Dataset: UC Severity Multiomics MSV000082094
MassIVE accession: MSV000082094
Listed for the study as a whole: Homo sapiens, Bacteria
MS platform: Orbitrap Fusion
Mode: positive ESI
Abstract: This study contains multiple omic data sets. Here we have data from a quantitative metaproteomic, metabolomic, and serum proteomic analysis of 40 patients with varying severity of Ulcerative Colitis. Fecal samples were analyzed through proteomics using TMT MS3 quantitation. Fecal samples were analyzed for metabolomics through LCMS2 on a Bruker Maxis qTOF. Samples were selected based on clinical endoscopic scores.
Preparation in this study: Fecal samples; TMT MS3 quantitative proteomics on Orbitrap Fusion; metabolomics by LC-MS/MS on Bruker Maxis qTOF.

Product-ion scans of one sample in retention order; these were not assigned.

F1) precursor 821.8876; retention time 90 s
374.9748 16
431.0043 16
434.9959 17
449.0139 21
466.0423 13
526.0801 15
528.8704 11
542.8853 13
560.8982 31
575.9331 13
591.9441 22
602.9050 68
626.7723 12
626.7997 11
639.7640 16
652.7894 11
652.9744 10
656.7776 24
730.8100 18
803.8738 100
804.8697 10
805.8597 12

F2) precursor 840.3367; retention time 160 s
143.0684 11
167.0310 5
179.0309 5
185.0767 6
197.0419 7
203.0903 5
217.1092 4
221.1080 4
274.0881 100
275.1044 7
279.1304 5
284.1282 4
292.1021 41
363.1176 4
498.2117 6
603.1048 5
675.2155 4
695.9908 6

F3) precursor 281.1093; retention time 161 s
103.0540 23
106.0390 10
110.0713 11
120.0790 100
123.0560 10
133.0646 9
136.0585 15
147.0641 23
148.0486 17
149.0800 27
150.0661 10
152.0796 10
162.0885 13
174.0760 57
175.0783 17
191.0905 32
192.0952 12
193.1011 18
200.0952 11
209.1004 13
218.0986 20
262.1277 14

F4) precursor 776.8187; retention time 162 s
126.0596 6
138.0527 7
189.1170 5
197.0418 6
203.0870 5
204.0876 14
205.0677 8
229.1567 6
256.0817 9
274.0881 100
275.0930 23
276.0918 6
292.0981 60
293.1102 9
295.0930 6
366.1301 10
417.1734 5
417.1992 5
605.3029 26
606.2896 7
657.2206 7
658.2197 6

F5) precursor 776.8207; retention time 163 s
143.0732 9
185.0786 5
197.0437 6
205.0671 7
221.1058 13
227.0982 6
255.1426 5
256.0776 8
274.0891 100
275.0942 6
292.0974 36
293.1078 15
310.1112 7
325.1012 5
417.1872 7
421.2024 6
516.2635 5
605.3042 27
606.3239 6
643.6794 5
657.2318 10
658.2135 8

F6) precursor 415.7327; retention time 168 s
86.0935 21
110.0680 16
129.1001 49
141.0992 16
157.0940 23
171.1120 19
185.0880 41
185.1625 100
201.1172 9
213.1587 57
226.1175 25
229.1504 15
238.1132 17
244.1271 36
248.1580 32
256.1250 23
266.1409 8
284.1199 44
297.1614 8
363.1827 14
371.1555 14
412.2177 22

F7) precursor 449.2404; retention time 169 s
110.0695 100
129.1012 76
141.1018 14
159.0775 41
177.0867 17
178.1314 30
189.0967 12
209.1012 16
213.0798 11
223.1529 58
224.1568 12
229.1183 17
230.0746 24
235.0735 12
242.1835 16
251.1501 36
252.1515 10
305.1838 32
320.0320 10
348.1608 19
366.1746 20
449.2415 20

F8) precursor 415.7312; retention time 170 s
86.0968 17
129.1018 37
141.1018 11
157.0948 19
169.0963 11
185.0923 28
185.1636 100
186.1658 10
201.1235 9
209.1387 8
213.1585 41
226.1174 21
230.1138 7
238.1189 7
244.1279 28
248.1577 20
256.1289 15
266.1387 9
284.1225 30
363.1834 18
371.1543 17
412.2188 13

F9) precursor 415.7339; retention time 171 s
86.0974 17
129.1020 47
141.1013 10
157.0970 25
169.0959 8
185.0918 31
185.1648 100
186.1670 12
201.1230 6
209.0940 7
212.1371 6
213.1606 52
214.1636 6
226.1185 24
238.1169 9
244.1298 35
248.1601 22
256.1287 13
284.1242 40
363.1868 14
371.1588 24
412.2218 14

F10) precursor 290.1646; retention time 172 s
95.0592 12
103.0517 6
110.0707 100
111.0757 15
112.0881 13
136.0870 8
138.0643 7
146.0586 8
156.0766 25
166.0581 11
176.0738 6
178.1252 8
181.1078 7
187.1068 10
192.0727 21
209.0985 24
210.1120 8
227.1179 9
236.1465 6
262.1250 22
279.1401 6
280.1357 29

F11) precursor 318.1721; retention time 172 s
84.0819 19
91.0559 8
110.0719 52
119.0476 28
129.1028 44
130.0833 19
136.0754 100
137.0796 22
147.1122 17
166.0606 31
167.0810 9
183.1470 9
209.1378 16
220.1055 34
222.1249 8
223.1536 14
227.0948 9
237.1333 38
239.1434 17
240.1338 15
251.1479 29
258.1440 10

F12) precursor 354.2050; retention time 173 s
83.0600 7
84.0828 5
91.0574 8
118.0662 5
119.0502 14
120.0819 10
129.1012 30
136.0752 100
137.0815 9
145.0543 5
147.0431 12
168.0993 5
171.1466 9
181.0956 18
210.1150 5
239.1500 15
240.1332 21
256.1664 5
290.1051 6
292.1206 6
311.2038 8
321.1877 7

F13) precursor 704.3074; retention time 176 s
173.0571 11
182.1335 9
231.0956 100
232.0981 19
258.1031 12
274.1011 15
284.1531 11
286.1369 13
296.1602 8
298.0883 11
326.0960 8
327.1630 11
342.1674 14
343.1221 9
355.1599 15
373.1794 15
383.1461 18
411.1991 9
438.1898 11
446.2098 10
456.2025 52
474.2127 23

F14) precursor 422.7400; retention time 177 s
86.0955 24
116.0661 19
129.0990 73
136.0750 17
141.0981 19
157.0960 29
169.0948 17
185.0877 34
185.1646 100
201.1208 18
213.1548 34
226.1163 48
238.1159 16
244.1238 59
244.1653 19
256.1261 15
262.1721 44
273.1449 18
284.1168 20
315.1597 16
371.1600 27
412.2178 17

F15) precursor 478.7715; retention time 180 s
116.0713 15
129.1038 33
146.1233 11
156.0734 17
159.0708 8
173.0996 10
186.0740 9
198.0534 9
198.1284 8
199.1066 10
217.1138 100
218.1234 14
226.1175 31
233.1230 9
240.1350 13
263.1317 8
275.1235 12
279.1272 12
318.1692 8
325.1820 25
453.1966 9
477.2614 10

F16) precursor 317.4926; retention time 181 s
84.0822 8
86.0987 28
110.0710 100
120.0766 13
129.1000 8
130.0654 9
131.0811 27
136.0842 15
156.0773 56
157.0608 8
159.1095 17
173.1293 22
175.0699 11
181.1071 21
185.1255 14
188.0656 12
209.1025 15
210.1087 8
223.1590 11
227.1126 18
235.1192 10
273.1226 8

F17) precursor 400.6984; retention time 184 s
110.0733 17
120.0796 36
127.0500 15
141.1015 12
147.0456 22
155.0443 18
156.0765 100
157.0796 12
169.0961 36
172.0704 73
186.0903 20
226.1163 27
229.1510 9
231.1117 42
231.1684 25
249.1203 34
255.1428 23
270.1414 13
271.1385 13
279.0462 20
326.1793 14
384.2578 9

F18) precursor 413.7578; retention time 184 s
84.0779 9
116.0726 8
129.1022 27
155.0821 7
157.1031 8
166.0921 6
169.1333 8
187.0721 7
197.1630 13
203.1232 7
213.0831 8
215.1365 100
217.1174 9
224.1664 8
229.1529 15
253.1660 7
295.1277 8
298.1819 12
354.1736 7
371.1971 9
381.2602 8
398.2823 8

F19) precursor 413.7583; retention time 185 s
84.0818 26
116.0720 9
127.0379 7
129.1001 26
136.0785 14
140.0825 7
156.0780 11
185.0873 7
185.1639 7
201.1176 14
215.1375 100
216.1404 21
225.0984 7
226.1212 8
253.1658 21
260.0995 7
298.1807 14
354.1684 9
371.2005 8
381.2572 9
396.1907 7
398.2878 13

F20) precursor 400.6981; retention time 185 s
110.0719 21
120.0798 33
124.0384 13
127.0514 13
147.0435 100
148.0457 11
155.0443 14
156.0754 56
159.0939 10
169.0987 39
172.0699 56
185.1644 10
226.1153 18
229.1544 11
231.1130 16
249.1211 34
255.1420 19
270.1418 12
271.1370 12
279.0485 54
280.0483 13
326.1813 11

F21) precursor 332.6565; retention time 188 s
110.0710 51
116.0708 6
120.0799 29
135.0669 6
136.0744 93
137.0788 5
156.0750 100
157.0764 10
173.1287 11
174.0909 25
188.0681 11
192.1017 19
201.1217 12
202.0853 6
207.1217 9
235.1168 29
236.1242 9
237.1238 23
240.1310 7
245.1280 6
253.1266 44
254.1326 7

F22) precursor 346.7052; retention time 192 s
86.0962 13
110.0700 18
113.0722 12
120.0816 10
129.1005 18
146.0599 10
155.1157 11
156.0780 18
161.0950 9
170.0646 8
178.1317 8
185.1315 14
187.1081 16
188.0697 100
194.1174 10
201.1208 9
205.0993 15
209.1026 16
253.1658 39
262.1252 8
270.1871 17
280.1411 23

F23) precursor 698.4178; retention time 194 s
116.0699 6
153.1039 5
177.0518 5
199.1028 5
215.1393 5
228.1651 5
253.1669 26
254.1646 7
270.1889 8
272.0710 4
278.0666 4
306.1174 6
309.1357 6
312.1348 4
314.1277 5
412.3026 8
413.3073 5
420.2175 5
467.2499 5
484.2851 68
485.2911 10
698.4159 100

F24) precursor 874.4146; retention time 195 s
147.0476 4
171.1174 5
204.0880 5
213.0861 14
256.0789 5
275.0885 5
284.1331 16
286.1321 10
343.1351 3
355.1691 4
355.2009 4
367.1707 3
383.1974 5
401.2046 100
402.2065 14
438.1918 5
456.1599 4
456.2136 8
553.2612 4
757.3480 7
839.4254 4
874.4227 16

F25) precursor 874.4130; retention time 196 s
86.0991 4
171.0756 4
204.0920 6
256.0959 5
274.0905 9
284.1256 11
286.1364 10
314.1851 7
343.1237 11
383.1940 11
385.1754 6
401.2036 100
402.2010 25
403.1992 4
411.1871 8
446.2309 8
456.2090 20
474.2248 8
502.2609 10
757.3488 9
839.4039 6
874.4133 32

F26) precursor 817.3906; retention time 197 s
171.0738 7
201.1180 9
213.0833 14
229.1153 18
284.1267 6
298.1367 11
381.1749 6
385.1719 4
399.1853 29
400.1913 6
401.1986 100
402.2027 23
403.2147 4
417.1946 5
440.2511 16
441.2520 9
502.2487 10
512.2278 5
553.2656 4
683.3088 4
700.3008 5
817.3866 13

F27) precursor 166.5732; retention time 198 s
106.0746 9
107.0315 17
109.0459 25
122.0387 11
128.0518 12
129.0495 14
132.0278 10
133.0326 10
134.0553 13
135.0485 36
136.0550 74
148.0538 100
149.0587 19
154.0663 48
155.0579 60
156.0620 10
161.0225 18
161.0663 10
162.0300 10
162.0541 10
163.0671 94
164.0674 18

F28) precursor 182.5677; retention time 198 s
116.0476 36
128.0499 24
134.0446 24
134.0619 44
135.0439 30
136.0555 100
138.0897 32
147.0315 25
148.0531 95
149.0603 24
154.0665 86
155.0632 27
161.0233 40
161.0515 31
162.0556 53
163.0637 96
167.0654 27
171.0580 25
173.0485 24
174.0585 37
175.0238 26
175.0699 44

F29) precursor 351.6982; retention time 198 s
110.0716 11
111.0761 6
129.1016 14
130.0659 6
132.0802 35
159.0895 31
160.0948 8
170.0597 100
171.0626 7
183.1439 7
186.1236 23
199.0806 6
207.0625 6
215.1364 5
224.1014 9
227.0831 6
232.1296 9
253.1621 5
267.1776 7
268.1975 6
285.1880 6
310.1453 6

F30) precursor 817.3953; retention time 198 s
199.1045 10
201.1274 8
212.1400 6
213.0840 22
284.1192 7
294.1776 14
298.1376 12
316.1518 10
383.1949 8
399.1915 10
401.2030 83
402.2070 21
417.2029 6
423.2407 5
440.2478 100
441.2516 32
502.2533 7
541.3053 5
542.3030 6
554.2758 6
589.2842 6
817.4066 11
